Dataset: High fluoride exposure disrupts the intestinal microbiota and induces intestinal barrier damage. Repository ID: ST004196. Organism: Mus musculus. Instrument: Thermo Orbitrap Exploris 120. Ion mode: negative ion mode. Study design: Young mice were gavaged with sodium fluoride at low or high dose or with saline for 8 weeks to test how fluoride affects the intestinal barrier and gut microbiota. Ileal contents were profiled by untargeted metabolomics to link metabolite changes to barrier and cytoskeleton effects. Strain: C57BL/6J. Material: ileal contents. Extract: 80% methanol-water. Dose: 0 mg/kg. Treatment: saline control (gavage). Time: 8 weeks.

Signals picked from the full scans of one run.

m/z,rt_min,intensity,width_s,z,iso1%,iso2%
580.2338,6.08,7.6e5,4,-,-,-
395.1521,6.08,5.6e5,3,1,38,-
98.9390,6.08,3.8e6,2,-,-,-
443.2767,6.08,5.2e5,2,1,37,-
403.2845,6.09,9.2e5,2,-,-,-
100.9291,6.10,6.1e5,8,-,-,-
492.3109,6.10,1.1e6,2,1,41,-
199.8507,6.10,6.9e5,13,-,-,-
319.2271,6.11,5.2e5,2,-,-,-
392.2796,6.11,3.6e6,2,1,27,4
495.2159,6.11,2.2e6,3,1,34,7
492.2050,6.11,1.7e6,2,1,35,-
299.2585,6.11,1.5e6,2,1,21,-
349.1104,6.11,5.8e5,2,-,-,-
521.0951,6.12,1.3e6,2,1,26,100
430.2956,6.12,7.9e5,2,1,26,-
458.1841,6.12,6.6e5,2,1,21,-
399.1834,6.12,6.2e5,2,1,27,-
431.2676,6.12,6.1e5,2,1,28,-
153.8683,6.12,3.1e6,12,-,-,-
423.2490,6.12,1.5e6,2,1,26,-
479.1530,6.12,1.1e6,2,1,34,45
478.1897,6.12,8.7e5,2,1,30,-
428.2408,6.12,6.7e5,2,1,33,29
721.5145,6.12,6.0e5,2,1,52,-
98.9390,6.13,4.0e6,3,-,-,-
155.8653,6.13,2.1e6,12,-,-,-
429.2850,6.13,5.4e5,3,-,-,-
640.2911,6.13,9.0e5,4,1,43,17
558.3327,6.13,6.1e5,4,-,-,-
324.2538,6.14,1.6e6,3,1,20,-
697.5159,6.14,1.0e6,2,1,40,-
422.2691,6.14,8.5e5,2,1,35,-
424.1786,6.14,6.6e5,3,1,31,-
116.9313,6.14,6.3e5,3,-,-,-
673.5150,6.14,1.7e6,2,1,41,-
399.2491,6.14,1.6e6,3,1,25,-
453.3007,6.14,1.1e6,2,1,32,-
499.3066,6.14,8.9e5,3,1,46,-
432.2569,6.15,2.9e6,2,1,29,-
532.1821,6.15,2.3e6,2,1,33,11
455.1526,6.15,1.6e6,3,1,34,30
497.0951,6.15,1.4e6,3,1,28,95
434.1844,6.15,1.0e6,2,1,20,-
454.1892,6.15,7.6e5,2,1,30,-
468.2336,6.15,7.1e5,3,1,36,50
428.2826,6.15,5.9e5,3,-,-,-
98.9390,6.15,4.6e6,1,-,-,-
404.2410,6.15,1.3e6,3,1,21,-
99.9256,6.15,9.7e5,14,-,-,-
100.9293,6.15,6.9e5,4,-,-,-
102.9376,6.15,5.4e5,23,-,-,-
117.9284,6.16,3.7e6,6,-,-,-
508.1825,6.16,2.2e6,2,1,34,11
442.1894,6.16,1.5e6,2,1,31,-
100.9295,6.16,6.7e5,8,-,-,-
408.2570,6.16,2.8e6,2,1,26,-
342.2640,6.16,2.4e6,3,1,24,-
444.2331,6.16,8.1e5,2,1,29,-
98.9390,6.17,4.1e6,2,-,-,-
312.8355,6.17,9.8e5,13,1,22,-
498.1944,6.17,3.3e6,2,1,38,14
434.2459,6.17,1.9e6,2,1,32,36
375.1259,6.18,1.9e6,2,1,30,-
386.2692,6.18,1.0e6,2,1,36,-
486.1946,6.18,7.0e5,2,1,46,-
461.2646,6.18,5.9e5,2,1,31,-
852.6319,6.18,5.5e5,10,-,-,-
455.1737,6.18,5.3e5,16,-,-,-
117.9284,6.18,4.1e6,4,-,-,-
479.3371,6.18,3.9e6,2,1,25,4
485.2712,6.18,2.1e6,10,1,38,-
410.2903,6.18,1.5e6,2,1,30,-
433.3314,6.18,9.2e5,3,1,32,-
510.2156,6.18,5.0e5,3,1,40,-
716.5957,6.19,5.7e5,6,-,-,-
533.2566,6.19,6.7e5,3,1,34,-
961.6245,6.20,1.2e6,3,1,53,17
548.2962,6.20,1.7e6,4,-,-,-
626.2390,6.20,6.9e5,4,1,30,-
468.3112,6.21,3.3e6,2,1,37,6
439.2510,6.21,2.9e6,10,-,-,-
568.2363,6.21,1.2e6,2,1,45,13
441.2981,6.21,9.1e5,2,-,-,-
451.3268,6.21,7.3e5,3,1,26,-
100.9297,6.21,5.7e5,3,-,-,-
400.2848,6.21,3.4e6,2,1,25,5
500.2104,6.21,1.9e6,2,1,34,10
436.2614,6.21,1.3e6,2,-,-,-
607.3840,6.21,1.2e6,3,1,33,-
397.1678,6.21,5.1e5,2,1,33,-
257.2117,6.22,7.1e5,3,1,17,-
132.8999,6.22,2.1e6,39,-,-,-
100.9289,6.22,6.3e5,8,-,-,-
408.2568,6.23,2.3e6,2,1,24,-
508.1823,6.23,1.9e6,2,1,40,9
444.2333,6.23,7.7e5,2,1,31,49
506.2208,6.23,1.5e6,2,1,44,-
476.2103,6.23,5.9e5,2,1,41,-
406.2954,6.23,3.0e6,3,1,28,4
410.2459,6.24,2.9e6,2,1,26,26
116.9214,6.24,1.4e6,1,-,-,-
376.2859,6.24,1.2e6,2,1,33,-
437.2649,6.24,9.7e5,2,1,17,-
493.1686,6.24,6.5e5,2,1,41,-
501.1940,6.25,1.1e6,2,1,37,13
437.2456,6.25,4.5e6,2,1,27,-
165.0190,6.25,7.4e5,14,-,-,-
640.2912,6.26,4.4e6,7,-,-,-
651.3725,6.26,1.2e6,6,1,37,8
386.2457,6.27,4.1e6,3,1,25,33
701.5460,6.27,1.6e6,2,1,49,16
413.2646,6.27,1.2e6,3,1,21,-
560.3294,6.27,8.2e5,6,1,30,-
873.6328,6.27,7.1e5,2,1,45,-
559.3358,6.27,6.8e5,7,-,-,-
642.2953,6.27,5.1e5,6,-,-,-
469.1688,6.27,1.1e6,2,1,34,40
448.2000,6.27,5.0e5,2,1,32,-
668.2860,6.28,2.4e6,6,1,46,-
418.2953,6.28,1.6e6,2,1,28,-
558.3324,6.28,2.4e6,7,-,-,-
636.3483,6.28,1.2e6,8,-,-,-
719.5574,6.28,7.7e5,2,1,54,-
468.2049,6.29,4.5e6,3,1,33,9
404.2565,6.29,1.0e6,2,1,39,29
431.2756,6.29,5.3e5,2,1,25,-
271.2273,6.30,4.3e6,2,1,21,-
641.2937,6.30,1.8e6,7,-,-,-
362.2690,6.30,3.7e6,2,1,24,3
371.1521,6.30,1.8e6,2,1,26,-
356.2796,6.30,1.7e6,2,1,23,-
376.2848,6.30,1.1e6,2,1,23,-
425.1416,6.30,5.1e5,2,1,33,-
476.2104,6.30,4.9e5,2,-,-,-
462.1943,6.30,1.9e6,2,1,31,-
351.1258,6.30,1.1e6,2,1,26,-
398.2456,6.30,7.8e5,2,1,32,31
456.2046,6.30,5.4e5,3,1,30,-
100.9290,6.31,5.5e5,3,-,-,-
511.2791,6.31,5.1e5,2,1,35,-
548.2100,6.31,3.2e6,2,1,39,14
484.2612,6.31,1.3e6,2,-,-,-
437.2455,6.32,1.2e6,2,1,29,-
430.3316,6.32,8.6e5,4,1,31,-
384.2567,6.32,4.1e6,3,1,23,-
128.0099,6.32,3.3e6,44,-,-,-
484.1820,6.32,2.3e6,3,1,35,4
420.2336,6.32,9.6e5,3,1,33,37
467.3146,6.32,9.3e5,4,-,-,-
530.2572,6.32,5.1e5,4,1,53,-
477.3421,6.33,1.4e6,3,1,27,-
577.1720,6.34,5.5e5,2,1,42,38
917.5520,6.34,4.9e5,1,1,59,-
424.2847,6.34,3.9e6,2,1,33,5
521.2683,6.34,1.4e6,2,1,35,9
460.2624,6.34,7.4e5,2,1,42,41
721.3251,6.34,7.2e5,3,1,51,19
524.2100,6.35,1.7e6,3,1,42,12
413.2454,6.35,9.1e5,2,1,25,32
594.1743,6.35,7.5e5,2,1,42,51
514.2257,6.35,1.8e6,3,1,45,9
450.2769,6.35,1.6e6,2,1,19,39
98.9390,6.36,4.5e6,11,-,-,-
301.2168,6.36,7.8e5,2,1,30,-
605.2943,6.36,5.7e5,4,-,-,-
449.1471,6.36,5.2e5,3,1,28,45
443.3005,6.36,2.4e6,2,-,-,-
420.1156,6.36,7.0e5,2,1,21,42
100.9290,6.36,6.7e5,9,-,-,-
521.3323,6.36,5.0e5,2,1,34,-
117.9284,6.37,4.0e6,15,-,-,-
558.4650,6.37,2.5e6,7,1,38,30
568.4935,6.37,1.8e6,13,1,42,9
543.2251,6.37,6.0e5,2,-,-,-
716.5959,6.37,6.0e5,5,1,51,-
399.1472,6.37,5.9e5,2,1,29,-
585.4839,6.37,5.8e5,8,-,-,-
640.4239,6.37,1.6e6,7,-,-,-
356.1858,6.38,1.8e6,2,1,26,-
390.3004,6.38,1.7e6,2,1,29,-
480.2874,6.38,8.0e5,2,1,27,34
490.2256,6.38,7.5e5,2,1,39,-
426.2773,6.38,6.9e5,2,1,24,26
544.2363,6.38,2.4e6,2,1,42,10
512.2985,6.38,6.9e5,2,-,-,-
489.3118,6.38,6.0e5,2,1,31,-
348.2302,6.38,4.9e5,2,-,-,-
312.2538,6.38,2.0e6,3,1,22,-
412.1788,6.38,1.1e6,2,1,29,-
485.2750,6.38,5.9e5,2,1,49,-
116.9209,6.39,1.7e6,10,-,-,-
467.2826,6.39,7.5e5,16,1,37,14
641.4265,6.39,7.1e5,9,-,-,-
465.2680,6.39,9.1e5,11,1,43,-
144.9166,6.39,5.0e5,11,-,-,-
424.2848,6.41,2.9e6,2,1,32,-
524.2102,6.41,1.5e6,2,1,34,-
594.3768,6.41,8.3e5,6,-,-,-
462.2772,6.41,3.0e6,2,1,29,29
352.2848,6.41,2.1e6,3,1,20,-
489.2953,6.41,6.8e5,2,1,46,-
570.1745,6.42,1.5e6,3,1,35,36
532.2034,6.42,8.1e5,2,1,28,-
580.2033,6.42,7.4e5,2,1,47,22
470.2493,6.42,4.4e6,2,1,28,35
497.2678,6.42,1.7e6,2,1,26,-
552.2083,6.42,1.1e6,2,1,38,14
869.5528,6.42,8.2e5,2,1,60,23
100.9385,6.42,7.1e5,2,-,-,-
861.5805,6.42,7.1e5,2,1,64,20
452.2101,6.42,5.9e5,3,1,39,-
482.2207,6.43,3.6e6,2,1,36,8
476.2103,6.43,9.1e5,2,1,33,-
611.4074,6.43,8.9e5,8,1,41,31
863.6641,6.43,8.4e5,12,-,-,-
374.2693,6.43,5.2e5,3,-,-,-
621.4361,6.43,2.4e6,6,1,41,11
376.2848,6.43,1.9e6,2,1,25,-
418.2721,6.43,6.5e5,2,1,26,41
297.2429,6.44,9.6e5,2,1,21,-
471.2773,6.44,5.0e5,8,-,-,-
785.3918,6.44,4.9e5,4,1,56,45
390.3003,6.44,1.2e6,2,1,27,-
685.4662,6.44,8.3e5,4,1,42,-
795.4203,6.44,5.3e5,3,1,46,-
451.2705,6.45,5.0e5,4,-,-,-
473.2674,6.45,2.4e6,3,1,26,7
508.2034,6.45,1.3e6,2,1,25,-
528.2081,6.45,1.2e6,3,1,35,-
478.2600,6.45,1.2e6,2,1,25,-
571.1141,6.45,6.3e5,2,1,41,91
821.5526,6.46,3.0e6,2,1,52,24
351.2019,6.46,1.8e6,2,1,23,8
556.2032,6.46,9.0e5,3,1,49,29
100.9290,6.46,7.6e5,4,-,-,-
529.1719,6.46,6.7e5,2,1,48,48
546.1744,6.46,2.0e6,3,1,30,37
460.2881,6.46,8.8e5,2,1,22,-
317.1967,6.46,4.8e5,3,-,-,-
560.2143,6.47,5.4e5,2,1,49,-
353.1731,6.47,5.0e5,2,1,31,35
682.5073,6.48,1.0e6,2,1,54,-
354.1493,6.48,6.3e5,2,1,25,-
339.2144,6.49,1.5e6,3,1,17,-
307.2039,6.49,1.0e6,3,1,18,34
412.1552,6.49,6.4e5,2,1,27,-
847.6651,6.49,5.3e5,2,1,47,-
608.3738,6.49,3.4e6,2,1,48,14
543.4620,6.49,2.1e6,2,1,34,-
369.1577,6.49,4.9e5,3,-,-,-
674.5352,6.50,1.3e6,2,1,53,-
623.4155,6.50,7.9e5,3,1,37,-
610.5043,6.50,7.7e5,2,1,47,-
438.1944,6.50,4.0e6,2,1,32,6
438.2771,6.50,3.2e6,2,1,26,30
374.2458,6.50,1.3e6,3,1,26,39
746.5350,6.51,7.7e5,2,1,43,-
877.6084,6.51,6.3e5,2,1,46,-
510.2771,6.52,3.6e6,2,1,33,31
285.2429,6.52,2.9e6,3,1,20,-
473.3263,6.52,1.4e6,3,1,19,-
537.2963,6.52,9.4e5,2,1,37,-
949.6081,6.52,8.4e5,2,1,62,23
542.2878,6.52,7.0e5,2,1,40,-
572.2313,6.52,6.7e5,3,-,-,-
436.2615,6.54,7.1e5,2,1,36,-
500.2100,6.54,3.0e6,3,1,35,-
414.2771,6.55,3.4e6,3,1,30,34
112.9854,6.55,1.7e6,23,-,-,-
100.9377,6.55,1.3e6,5,-,-,-
326.2694,6.55,1.2e6,3,1,31,-
588.4661,6.55,8.3e5,3,1,40,-
426.1941,6.55,7.7e5,2,-,-,-
779.5942,6.55,6.8e5,1,1,53,-
528.2413,6.55,6.2e5,2,1,49,-
446.2881,6.55,5.2e5,2,1,24,-
474.3608,6.55,4.9e5,3,-,-,-
114.9338,6.55,3.1e6,4,-,-,-
757.6086,6.55,2.3e6,1,1,48,-
655.4717,6.55,1.8e6,2,1,46,-
118.9266,6.55,1.7e6,3,-,-,-
428.3158,6.55,1.3e6,2,1,32,-
602.4450,6.55,1.2e6,3,1,45,13
165.0189,6.55,9.8e5,3,-,-,-
102.9377,6.55,9.4e5,5,-,-,-
738.3943,6.55,7.8e5,3,1,52,-
476.2319,6.55,7.6e5,2,1,32,-
471.2774,6.55,7.5e5,2,1,27,-
616.4609,6.55,7.4e5,3,1,46,26
467.2821,6.55,7.0e5,3,1,25,-
706.5415,6.55,6.7e5,2,-,-,-
497.2928,6.55,6.5e5,3,-,-,-
514.1655,6.55,6.5e5,2,1,33,-
434.2725,6.55,6.0e5,2,1,44,-
100.9277,6.55,5.6e5,3,-,-,-
102.9318,6.56,4.1e6,6,1,2,-
819.6240,6.56,2.8e6,2,1,54,25
116.9209,6.56,2.3e6,10,1,9,-
231.9312,6.56,1.8e6,4,1,8,-
881.6395,6.56,1.2e6,2,1,78,-
100.9290,6.56,1.0e6,7,-,-,-
363.2084,6.56,9.9e5,2,1,34,34
558.2524,6.56,7.9e5,2,1,37,-
194.9054,6.56,6.1e5,3,-,-,-
661.4669,6.56,5.6e5,3,-,-,-
476.2925,6.56,3.6e6,3,1,30,29
413.3627,6.56,8.8e5,3,1,27,-
603.3529,6.56,7.3e5,3,1,36,-
538.2467,6.56,5.8e5,2,-,-,-
868.4807,6.56,5.5e5,2,1,66,-
841.6087,6.56,5.4e5,1,-,-,-
412.3062,6.56,5.3e5,2,-,-,-
702.4388,6.57,4.9e5,4,-,-,-
366.3004,6.57,2.9e6,3,1,28,-
446.1311,6.57,1.4e6,3,1,33,30
466.2260,6.57,1.1e6,2,1,29,-
488.0737,6.57,1.1e6,3,1,31,103
616.2052,6.57,4.9e5,3,1,46,79
402.2768,6.58,5.1e5,2,-,-,-
100.9299,6.59,7.8e5,2,-,-,-
234.8194,6.60,6.0e5,8,-,-,-
195.8105,6.60,2.2e6,6,-,-,-
100.9295,6.60,7.9e5,9,-,-,-
611.1418,6.60,6.4e5,2,1,28,77
569.2000,6.60,5.7e5,2,1,37,28
486.2769,6.61,2.9e6,2,1,35,29
901.6082,6.61,1.2e6,2,1,63,23
568.2363,6.61,6.7e5,3,1,43,-
548.2312,6.61,5.8e5,2,1,37,-
586.2021,6.61,5.5e5,3,1,49,37
518.2878,6.61,9.3e5,3,1,42,-
436.2882,6.62,2.4e6,2,1,33,5
536.2135,6.62,9.2e5,2,1,47,13
197.8075,6.62,2.9e6,6,-,-,-
199.8046,6.62,1.5e6,6,-,-,-
579.3893,6.64,1.0e6,3,1,35,-
339.2320,6.64,2.9e6,2,1,26,-
832.4868,6.65,5.7e5,6,1,55,-
476.3164,6.65,1.4e6,3,1,34,-
100.9286,6.65,9.7e5,4,-,-,-
750.5282,6.65,5.8e5,8,-,-,-
552.2171,6.66,6.6e5,2,1,35,36
479.3115,6.66,1.5e6,2,-,-,-
153.8683,6.66,1.0e6,8,-,-,-
102.9376,6.66,7.9e5,4,-,-,-
155.8653,6.66,7.1e5,7,-,-,-
372.1155,6.66,5.3e5,2,-,-,-
489.2962,6.67,1.4e6,2,1,33,-
545.1999,6.67,6.4e5,2,1,39,-
918.6483,6.67,5.6e5,2,1,66,-
494.2877,6.68,1.8e6,3,-,-,-
534.2519,6.68,1.8e6,3,1,45,-
100.9300,6.68,1.4e6,1,-,-,-
779.5959,6.68,7.4e5,2,1,67,-
544.2359,6.68,7.2e5,2,1,46,-
514.2469,6.68,5.1e5,2,-,-,-
452.2100,6.68,2.4e6,3,1,26,-
524.2310,6.68,2.0e6,2,1,29,-
833.6397,6.68,1.4e6,2,1,52,20
464.0736,6.68,1.3e6,4,-,-,-
353.2880,6.68,1.2e6,4,-,-,-
754.5974,6.68,9.1e5,2,1,55,-
388.2612,6.68,6.5e5,3,-,-,-
820.4805,6.68,6.1e5,2,1,52,-
100.9602,6.68,6.1e5,2,-,-,-
692.4553,6.68,5.4e5,2,1,42,-
100.9289,6.68,1.3e6,3,-,-,-
497.2927,6.68,9.2e5,3,-,-,-
230.0525,6.68,5.6e5,3,-,-,-
744.6145,6.68,5.2e5,2,1,45,-
231.9312,6.69,2.5e6,3,-,-,-
427.2149,6.69,2.1e6,3,1,34,-
422.1311,6.69,1.9e6,4,1,37,42
100.9366,6.69,1.8e6,7,-,-,-
165.0189,6.69,1.3e6,3,-,-,-
490.1656,6.69,9.5e5,2,1,29,-
427.3783,6.69,8.5e5,3,1,28,-
747.5639,6.69,6.4e5,9,-,-,-
413.3629,6.69,6.2e5,3,1,39,-
655.1970,6.69,6.1e5,3,-,-,-
194.9054,6.69,6.1e5,3,-,-,-
614.3548,6.69,5.6e5,2,-,-,-
355.3205,6.69,5.6e5,3,-,-,-
410.2726,6.69,5.2e5,2,-,-,-
593.4051,6.69,5.0e5,4,-,-,-
114.9338,6.69,3.8e6,3,-,-,-
760.5566,6.69,3.1e6,7,1,40,14
118.9266,6.69,2.4e6,3,-,-,-
602.4451,6.69,1.8e6,3,1,42,-
408.2201,6.69,1.6e6,2,1,26,-
588.4660,6.69,1.3e6,3,1,38,-
102.9376,6.69,1.3e6,3,-,-,-
690.3941,6.69,1.2e6,3,1,55,-
574.4502,6.69,1.1e6,2,1,27,-
133.9233,6.69,9.6e5,4,-,-,-
726.6234,6.69,7.3e5,3,1,57,-
483.2768,6.69,6.8e5,3,1,37,-
267.1432,6.69,6.2e5,3,-,-,-
557.2973,6.69,6.1e5,2,-,-,-
